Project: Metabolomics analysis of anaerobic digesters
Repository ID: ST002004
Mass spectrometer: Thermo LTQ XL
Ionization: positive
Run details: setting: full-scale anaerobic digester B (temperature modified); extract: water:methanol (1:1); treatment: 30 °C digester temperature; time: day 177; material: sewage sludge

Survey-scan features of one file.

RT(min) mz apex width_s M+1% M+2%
4.40 111.066 2.6e4 58 - -
4.40 270.085 1.1e4 20 - -
4.43 60.044 2.8e5 5 - -
4.43 142.016 4.7e4 47 - -
4.45 165.113 8.9e3 20 - -
4.48 60.044 2.5e5 12 - -
4.48 269.080 1.6e4 17 - -
4.48 269.093 9.1e3 22 - -
4.48 189.123 9.1e3 19 - -
4.51 59.060 1.5e5 17 - -
4.51 99.055 1.4e4 9 - -
4.51 268.097 1.3e4 7 - -
4.51 137.041 1.2e4 4 - -
4.51 226.180 1.0e4 7 - -
4.52 244.190 2.9e4 25 13 -
4.56 79.989 3.8e5 7 - -
4.56 60.044 2.6e5 7 - -
4.56 336.201 1.0e4 7 - -
4.57 286.119 1.5e4 7 - -
4.59 88.075 3.1e5 4 2 -
4.59 64.015 3.1e5 13 - -
4.59 271.092 9.1e3 50 - -
4.60 139.050 2.7e4 15 - -
4.62 126.066 6.5e4 17 5 -
4.65 60.044 2.7e5 7 - -
4.65 69.044 2.3e5 4 - -
4.65 59.060 1.5e5 7 - -
4.65 268.098 1.3e4 6 - -
4.67 88.075 3.4e5 8 - -
4.67 287.116 4.7e4 43 - -
4.70 269.093 1.3e4 16 - -
4.70 286.108 1.2e4 7 - -
4.70 487.157 9.5e3 7 - -
4.71 466.227 2.4e4 12 27 -
4.73 69.044 2.2e5 4 3 -
4.73 269.081 1.1e4 8 - -
4.74 114.091 1.3e4 30 - -
4.74 96.921 8.4e3 7 - -
4.76 69.044 2.5e5 7 2 -
4.82 64.015 3.9e5 9 - -
4.82 60.044 3.1e5 11 - -
4.82 69.044 2.4e5 5 - -
4.82 164.110 1.3e5 49 - -
4.82 300.053 9.2e3 22 - -
4.84 88.075 3.5e5 6 - -
4.84 126.066 8.6e4 15 - -
4.84 269.080 1.6e4 9 - -
4.84 350.326 9.7e3 7 - -
4.84 137.022 7.7e3 37 - -
4.85 270.091 7.9e4 73 - -
4.85 242.080 4.0e4 127 - -
4.85 141.065 1.2e4 18 - -
4.87 263.009 1.2e4 77 - -
4.87 99.055 1.0e4 22 - -
4.88 105.042 1.3e4 14 - -
4.88 283.026 9.1e3 11 - -
4.88 269.099 8.3e3 13 - -
4.90 64.015 4.1e5 8 - -
4.90 88.075 3.2e5 4 - -
4.90 287.116 4.7e4 11 15 -
4.90 111.066 2.5e4 42 - -
4.91 164.110 1.6e5 6 - -
4.91 113.070 1.0e4 17 - -
4.93 88.075 3.2e5 7 - -
4.94 118.086 1.1e4 22 - -
4.94 406.202 7.9e3 22 - -
4.97 69.044 2.3e5 6 2 -
4.97 89.079 8.0e3 35 - -
4.99 60.044 3.4e5 10 - -
5.01 69.044 2.8e5 6 2 -
5.01 59.060 2.2e5 12 - -
5.02 64.015 4.1e5 5 - -
5.04 88.075 3.6e5 13 - -
5.05 269.080 2.9e4 8 - -
5.05 356.156 1.0e4 38 - -
5.05 452.394 8.7e3 35 - -
5.05 81.044 7.7e3 10 - -
5.05 468.389 7.7e3 76 - -
5.10 137.051 1.0e4 8 - -
5.11 60.044 3.2e5 6 - -
5.11 187.144 1.2e4 22 - -
5.11 394.207 8.8e3 15 - -
5.13 268.097 1.6e4 19 - -
5.13 267.072 1.0e4 22 - -
5.14 59.060 2.2e5 6 - -
5.14 414.321 4.0e4 99 - -
5.14 81.987 2.9e4 43 - -
5.14 537.168 2.3e4 17 26 -
5.14 113.071 1.1e4 11 - -
5.14 327.142 1.0e4 7 - -
5.14 242.284 9.4e3 12 - -
5.14 112.895 7.7e3 29 - -
5.16 137.048 3.3e4 8 - -
5.16 372.036 2.2e4 34 - -
5.16 269.093 1.4e4 9 - -
5.16 554.193 1.3e4 28 - -
5.16 327.141 1.0e4 19 - -
5.16 270.085 9.4e3 5 - -
5.17 307.043 1.5e5 62 8 7
5.17 138.049 7.8e4 15 - -
